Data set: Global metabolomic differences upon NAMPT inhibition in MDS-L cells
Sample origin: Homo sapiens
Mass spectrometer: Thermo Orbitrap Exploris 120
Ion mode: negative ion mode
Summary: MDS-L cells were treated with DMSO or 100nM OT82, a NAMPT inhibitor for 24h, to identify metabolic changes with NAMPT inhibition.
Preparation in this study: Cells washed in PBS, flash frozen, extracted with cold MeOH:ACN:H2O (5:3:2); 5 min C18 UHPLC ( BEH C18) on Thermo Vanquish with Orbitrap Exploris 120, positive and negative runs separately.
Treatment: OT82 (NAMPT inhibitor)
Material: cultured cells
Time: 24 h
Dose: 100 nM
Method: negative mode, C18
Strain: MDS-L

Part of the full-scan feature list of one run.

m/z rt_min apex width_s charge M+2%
504.923 0.69 1.1e6 4 - -
668.947 0.69 8.3e5 3 - -
378.956 0.69 8.3e5 6 - -
586.926 0.69 7.5e5 5 - -
570.931 0.69 7.2e5 3 - -
692.991 0.69 5.6e5 6 - -
624.965 0.69 5.1e5 6 - -
299.099 0.69 5.1e5 1 - -
506.901 0.69 4.1e5 6 - -
600.920 0.69 4.0e5 4 - -
96.970 0.70 1.3e7 6 - -
78.959 0.70 1.9e6 3 - -
99.006 0.70 1.4e6 1 - -
200.955 0.70 9.8e5 6 - -
610.970 0.70 9.2e5 6 - -
588.904 0.70 4.2e5 5 - -
446.964 0.70 2.2e6 6 - -
364.961 0.70 4.2e6 6 - -
528.967 0.70 1.5e6 6 1 -
164.957 0.70 9.9e5 5 - -
460.959 0.70 9.7e5 6 - -
432.948 0.70 9.1e5 6 - -
542.962 0.70 7.2e5 6 - -
676.978 0.70 6.0e5 6 1 -
380.935 0.70 5.9e5 6 - -
748.952 0.70 5.3e5 6 - -
748.869 0.70 5.2e5 2 - -
342.895 0.70 5.2e5 4 - -
584.863 0.70 5.2e5 3 - -
514.969 0.70 5.2e5 6 - -
610.988 0.71 8.1e5 6 - -
772.913 0.71 6.1e5 5 1 34
700.940 0.71 4.1e5 6 - -
198.976 0.71 2.1e6 4 1 -
690.911 0.72 9.8e5 5 - -
608.908 0.72 6.7e5 5 - -
445.988 0.73 9.8e5 6 - -
320.971 0.74 1.0e6 5 - -
468.946 0.74 5.2e5 6 - -
854.917 0.74 4.6e5 4 - -
386.943 0.75 4.1e5 4 - -
632.952 0.76 1.1e6 5 1 13
550.949 0.76 1.1e6 5 1 -
714.955 0.76 1.0e6 6 1 15
402.974 0.76 9.6e5 5 - -
796.958 0.76 7.1e5 5 1 -
484.978 0.76 5.0e5 6 - -
772.997 0.77 5.3e5 6 - -
124.002 0.77 4.8e5 7 - -
878.961 0.77 4.3e5 6 - -
701.023 0.78 1.2e6 6 - -
685.976 0.78 4.2e5 4 - -
603.973 0.78 4.2e5 2 - -
783.026 0.78 4.1e5 6 - -
305.023 0.78 3.7e7 11 1 -
387.026 0.78 3.5e7 11 1 -
469.029 0.78 2.3e7 11 1 -
223.020 0.78 1.5e7 11 - -
455.014 0.78 5.5e6 11 - -
552.036 0.78 2.6e6 6 - -
619.020 0.78 2.2e6 6 - -
634.039 0.78 1.5e6 6 - -
716.042 0.78 8.6e5 6 1 -
442.993 0.78 6.6e5 6 - -
292.011 0.78 6.3e5 11 - -
428.022 0.78 5.6e5 6 - -
644.975 0.78 4.0e5 4 1 -
142.020 0.79 5.2e6 11 - -
166.994 0.79 5.5e5 12 - -
128.005 0.79 5.3e5 8 - -
509.022 0.79 2.6e6 5 1 -
320.997 0.79 1.3e6 8 - -
591.025 0.79 9.4e5 5 - -
413.003 0.79 9.2e5 7 1 -
470.987 0.79 7.3e5 7 - -
478.975 0.79 6.5e5 6 - -
532.983 0.79 5.7e5 6 - -
248.997 0.79 5.1e5 9 - -
396.972 0.79 5.0e5 8 - -
345.015 0.80 6.1e6 7 1 -
427.019 0.80 4.5e6 5 - -
778.992 0.80 5.2e5 5 - -
180.067 0.80 4.7e5 1 - -
84.991 0.80 4.6e5 6 - -
740.003 0.80 4.1e5 5 - -
99.006 0.80 5.1e6 8 1 -
181.009 0.80 4.0e6 8 - -
263.013 0.80 3.6e6 8 1 -
113.022 0.80 1.4e6 5 - -
224.023 0.80 1.0e6 11 - -
668.977 0.80 8.2e5 4 1 -
586.974 0.80 4.7e5 5 1 -
141.017 0.81 1.1e8 11 - -
212.090 0.81 1.4e6 2 - -
331.000 0.81 1.2e6 8 - -
143.021 0.81 9.9e5 11 - -
130.087 0.81 8.8e5 2 - -
844.964 0.81 7.1e5 5 1 -
495.006 0.81 6.7e5 7 - -
780.001 0.81 6.5e5 4 - -
709.979 0.81 6.4e5 4 - -
360.989 0.81 6.3e5 8 - -
307.027 0.81 6.2e5 11 - -
627.976 0.81 6.0e5 4 2 -
680.958 0.81 5.9e5 5 - -
551.032 0.81 1.4e7 11 - -
633.035 0.81 8.0e6 6 - -
715.039 0.81 4.2e6 6 - -
537.017 0.81 3.7e6 11 1 -
656.997 0.81 2.7e6 5 - -
410.987 0.81 2.5e6 6 1 -
403.000 0.81 2.4e6 8 1 -
739.000 0.81 2.4e6 5 - -
492.990 0.81 2.4e6 6 1 -
797.041 0.81 1.3e6 6 1 -
697.998 0.81 8.8e5 5 - -
389.030 0.81 7.9e5 11 - -
926.967 0.81 7.8e5 5 1 -
615.995 0.81 7.7e5 5 - -
471.034 0.81 7.2e5 8 - -
762.961 0.81 6.6e5 5 - -
524.996 0.81 4.9e5 6 - -
832.983 0.81 4.4e5 5 - -
568.010 0.81 4.4e5 6 - -
862.004 0.81 4.2e5 3 - -
676.964 0.81 4.0e5 2 - -
821.003 0.82 1.5e6 5 - -
903.006 0.82 1.2e6 5 1 -
374.014 0.82 7.4e5 12 - -
560.978 0.82 7.3e5 6 - -
696.989 0.82 7.2e5 5 - -
642.981 0.82 6.9e5 6 - -
791.982 0.82 6.4e5 4 - -
879.044 0.82 5.9e5 5 - -
635.040 0.82 4.1e5 6 - -
116.973 0.83 1.2e6 2 - -
731.013 0.83 9.4e5 6 - -
553.037 0.83 5.3e5 8 - -
574.994 0.83 3.3e6 6 1 -
649.009 0.83 2.0e6 6 1 -
672.971 0.83 7.2e5 5 - -
614.986 0.83 7.1e5 6 - -
724.984 0.83 6.1e5 6 1 -
750.980 0.83 5.5e5 4 - -
754.974 0.83 5.2e5 6 - -
634.994 0.83 5.2e5 6 - -
649.989 0.83 5.2e5 4 2 -
813.015 0.83 4.2e5 4 - -
485.003 0.83 3.1e6 6 1 -
567.006 0.83 2.7e6 6 - -
552.991 0.83 7.2e5 7 - -
388.984 0.83 6.7e5 7 - -
664.984 0.83 4.8e5 5 - -
746.987 0.83 4.7e5 4 1 -
836.976 0.83 4.5e5 6 - -
658.000 0.83 4.4e5 5 - -
806.987 0.84 4.6e5 6 1 -
731.992 0.84 4.1e5 4 - -
582.980 0.84 4.8e5 4 - -
126.965 0.85 9.5e5 2 - -
590.967 0.86 6.9e5 6 - -
508.964 0.86 5.6e5 6 - -
328.984 0.86 1.1e6 8 - -
116.973 0.87 1.1e6 5 - -
450.980 0.87 4.0e5 3 - -
156.991 0.88 9.2e5 11 - -
368.977 0.88 4.2e5 4 - -
246.981 0.88 1.3e6 5 1 -
178.973 0.88 7.4e5 6 - -
286.974 0.88 4.2e5 4 - -
130.087 0.90 7.8e5 3 1 -
204.971 0.90 5.3e5 5 1 -
126.965 1.00 8.2e5 2 - -
217.003 1.21 1.0e6 26 1 -
126.965 1.22 8.6e5 44 - -
234.976 1.28 1.8e6 35 - -
83.025 1.31 5.7e5 54 - -
241.083 1.74 5.2e5 1 - -
234.976 1.76 1.9e6 17 - -
236.971 1.76 7.3e5 51 - -
235.974 1.77 2.0e6 53 - -
261.134 1.77 4.5e5 1 - -
168.989 1.78 1.4e7 1 1 -
212.979 1.78 6.7e6 1 1 -
353.049 1.78 1.9e6 1 1 -
215.129 1.78 4.3e5 1 1 -
333.091 1.78 7.8e6 1 1 4
192.049 1.78 6.4e6 1 1 4
289.102 1.78 1.9e6 1 1 5
415.095 1.78 4.4e5 1 1 -
221.082 1.79 1.2e6 1 1 -
214.145 1.79 9.9e5 1 1 -
241.072 1.80 6.6e5 1 2 -
417.213 1.80 4.2e5 1 1 -
374.222 1.80 1.2e6 2 1 28
398.266 1.80 4.7e5 2 - -
401.241 1.80 4.4e5 2 1 -
248.080 1.81 4.7e6 2 2 -
514.325 1.81 6.2e5 2 1 -
249.078 1.81 4.5e5 1 2 -
511.350 1.81 4.3e5 1 1 -
179.057 1.81 1.2e6 2 1 7
487.306 1.81 1.1e6 2 1 33
149.061 1.81 1.1e6 1 1 -
431.229 1.81 9.4e5 1 1 -
255.088 1.81 6.7e5 2 2 -
229.145 1.81 6.0e5 2 1 -
600.390 1.81 5.7e5 2 1 33
171.103 1.81 5.0e5 4 1 -
185.118 1.81 5.0e5 3 1 -
273.127 1.81 4.6e5 1 2 -
569.265 1.81 4.1e5 2 1 -
161.046 1.82 1.3e6 2 1 6
187.134 1.82 1.2e6 3 1 -
126.965 1.82 9.6e5 7 - -
228.161 1.82 1.1e6 2 1 -
285.134 1.82 4.0e5 2 1 -
315.181 1.83 5.3e5 1 1 -
318.980 1.83 7.9e5 1 - -
362.970 1.83 6.8e5 1 - -
103.040 1.83 5.1e5 77 - -
331.140 1.83 6.4e5 3 1 -
329.161 1.83 4.5e5 3 1 -
447.134 1.84 1.6e6 1 1 -
243.160 1.85 2.2e6 2 1 -
299.044 1.85 1.8e6 4 - -
317.161 1.85 4.6e5 3 1 -
271.119 1.85 4.6e5 4 1 -
276.054 1.85 4.2e5 6 1 -
242.176 1.85 2.2e7 1 1 1
299.099 1.85 9.1e6 6 - -
277.051 1.85 1.7e6 6 - -
412.966 1.85 1.1e6 1 - -
221.067 1.85 8.7e5 6 1 8
368.977 1.85 7.4e5 1 - -
301.096 1.85 6.6e5 6 - -
482.261 1.85 4.6e5 2 1 -
324.179 1.85 4.3e5 1 - -
239.078 1.86 2.6e7 6 1 7
285.083 1.86 5.0e6 6 1 7
253.144 1.86 5.1e5 2 1 -
201.150 1.86 5.0e5 2 1 -
300.098 1.86 7.7e5 5 - -
240.077 1.87 2.7e6 6 - -
300.102 1.87 7.0e5 6 - -
286.083 1.87 4.4e5 5 1 -
275.054 1.87 4.2e6 6 - -
126.965 1.87 9.0e5 3 - -
129.092 1.89 8.7e5 2 1 -
127.001 1.89 1.6e6 25 - -
112.986 1.89 7.3e5 15 - -
165.041 1.91 1.5e6 2 - -
215.165 1.91 1.1e6 2 1 -
225.062 1.91 4.1e5 1 - -
297.153 1.91 7.9e6 2 1 5
265.148 1.91 5.8e6 2 1 4
213.150 1.92 1.6e6 2 1 -
207.106 1.92 7.7e5 6 - -
293.176 1.92 1.8e6 2 1 -
237.098 1.93 7.7e5 10 1 -
132.868 1.93 5.2e5 4 - -
311.169 1.94 2.0e7 2 1 5
207.106 1.94 7.8e5 6 - -
161.100 1.94 6.2e5 12 - -
279.164 1.94 5.2e5 2 1 -
221.121 1.94 1.0e7 11 1 -
141.017 1.94 5.6e6 32 1 -
309.174 1.94 1.8e6 2 1 -
222.121 1.94 5.2e5 11 - -
353.200 1.96 1.2e6 2 1 5
126.965 1.96 9.2e5 6 - -
325.184 1.96 1.6e7 2 1 5
143.108 1.96 9.5e6 2 1 -
293.180 1.96 1.4e6 2 1 -
225.111 1.96 9.1e5 2 1 -
397.227 1.96 5.4e5 2 1 -
211.095 1.96 4.2e5 2 - -
305.215 1.96 4.0e5 2 1 -
149.061 1.97 5.7e5 3 1 -
221.801 1.98 5.5e5 9 - -
293.176 1.98 4.8e5 2 - -
339.200 1.99 9.1e6 2 1 5
337.206 2.00 4.9e5 2 - -
80.917 2.01 5.5e5 15 - -
473.283 2.01 1.4e6 1 1 -
277.145 2.01 5.2e5 2 1 -
270.207 2.01 6.4e5 2 1 -
417.211 2.01 6.0e5 2 1 -
223.798 2.02 6.1e5 8 - -
215.165 2.03 8.1e5 2 1 -
163.076 2.03 4.1e5 3 - -
761.581 2.05 1.5e6 14 1 13
123.902 2.06 9.4e5 15 - -
788.545 2.06 8.9e5 13 1 16
451.362 2.06 8.9e5 8 - -
147.947 2.06 4.4e5 12 - -
112.986 2.07 7.0e5 2 - -
423.163 2.08 5.5e5 2 1 -
436.343 2.08 9.0e5 8 - -
401.302 2.08 3.9e5 2 1 -
239.060 2.09 9.1e6 2 1 10
223.028 2.09 3.4e6 2 1 10
450.359 2.09 2.8e6 9 - -
240.059 2.09 1.3e6 2 1 -
224.028 2.09 4.6e5 2 - -
722.513 2.11 6.7e5 19 - -
263.060 2.11 4.0e5 2 - -
239.129 2.12 7.5e5 2 1 -
465.305 2.12 4.7e5 2 1 -
243.197 2.13 7.6e5 2 1 -
445.200 2.15 2.4e6 2 1 -
207.139 2.15 1.5e6 2 1 -
366.221 2.15 1.2e6 6 1 -
431.184 2.15 1.0e6 1 1 -
421.156 2.15 7.8e5 1 - -
157.123 2.15 1.2e7 2 1 1
419.151 2.15 2.0e6 14 - -
126.965 2.15 1.0e6 7 - -
443.141 2.15 5.7e5 23 - -
239.126 2.15 4.8e5 2 - -
241.181 2.15 4.1e5 4 - -
473.218 2.16 1.0e8 2 1 5
459.202 2.16 1.8e7 2 1 4
449.174 2.16 7.8e6 2 1 33
365.164 2.16 4.9e6 10 1 9
443.242 2.16 3.3e6 14 1 41
456.203 2.16 2.4e6 1 1 -
470.261 2.16 1.9e6 11 1 7
487.419 2.16 1.8e6 2 1 5
571.328 2.16 1.3e6 1 1 -
407.265 2.16 1.1e6 23 1 -
411.170 2.16 1.0e6 9 1 -
429.180 2.16 8.2e5 4 1 -
383.175 2.16 7.9e5 5 1 14
463.328 2.16 6.7e5 2 1 -
371.138 2.16 5.4e5 14 - -
443.196 2.16 4.6e5 7 - -
467.287 2.16 5.3e6 22 1 -
446.170 2.16 1.0e6 10 1 10
255.233 2.16 7.4e5 26 - -
366.164 2.16 4.7e5 4 1 -
453.271 2.17 1.8e6 6 1 7
134.895 2.17 3.2e6 6 - -
211.134 2.17 3.2e6 2 1 -
366.221 2.17 1.4e6 2 - -
136.892 2.17 1.0e6 2 - -
255.197 2.17 8.3e5 2 1 -
519.391 2.18 1.0e6 9 - -
618.477 2.19 5.8e5 1 1 -
306.197 2.19 6.6e5 13 - -
78.919 2.19 5.8e5 22 - -
375.294 2.19 1.4e7 15 - -
313.238 2.19 1.4e6 2 1 -
365.218 2.20 1.3e7 14 1 6
305.197 2.20 1.0e7 13 1 8
351.203 2.20 5.2e6 13 1 -
425.185 2.20 1.8e6 17 1 3
865.502 2.20 6.7e5 2 1 -
413.197 2.20 6.7e5 2 1 -
403.289 2.20 6.5e5 13 1 14
449.294 2.20 5.5e5 11 1 32
377.290 2.20 4.4e5 15 - -
112.986 2.20 8.3e5 6 - -
389.309 2.21 6.7e7 24 1 3
376.297 2.21 2.7e6 15 1 -
533.406 2.21 2.7e6 49 - -
127.001 2.21 7.8e5 9 - -
428.874 2.21 5.4e5 2 - -
430.871 2.21 3.9e5 2 - -
563.381 2.22 4.2e6 2 1 5
83.050 2.22 3.1e6 1 1 -
315.254 2.22 1.7e6 2 1 -
325.163 2.22 1.1e6 2 1 -
671.380 2.22 1.1e6 1 1 10
421.148 2.22 8.8e5 14 1 -
534.409 2.22 8.3e5 51 1 -
392.309 2.22 5.6e5 16 - -
225.150 2.22 4.3e5 3 1 -
257.176 2.23 1.3e8 2 1 1
587.471 2.23 9.7e6 2 1 8
339.179 2.23 2.8e6 2 1 -
515.359 2.23 1.9e6 1 1 -
127.040 2.23 1.5e6 1 1 -
183.139 2.23 1.5e6 2 1 -
665.449 2.23 9.4e5 2 1 -
353.164 2.23 7.4e5 2 - -
537.341 2.23 6.7e5 1 1 -
315.135 2.23 6.0e5 2 1 33
731.569 2.23 4.3e5 2 1 -
623.347 2.23 4.0e5 2 1 -
342.153 2.23 3.9e5 1 - -
297.047 2.23 4.3e5 1 - -
313.079 2.24 3.1e6 2 1 15
126.965 2.24 1.0e6 4 - -
314.078 2.24 5.2e5 1 - -
366.221 2.24 1.2e6 1 - -
171.139 2.25 6.6e6 2 1 -
501.435 2.25 1.1e6 2 1 -
243.197 2.25 9.1e5 2 1 -
341.174 2.26 3.6e6 13 1 39
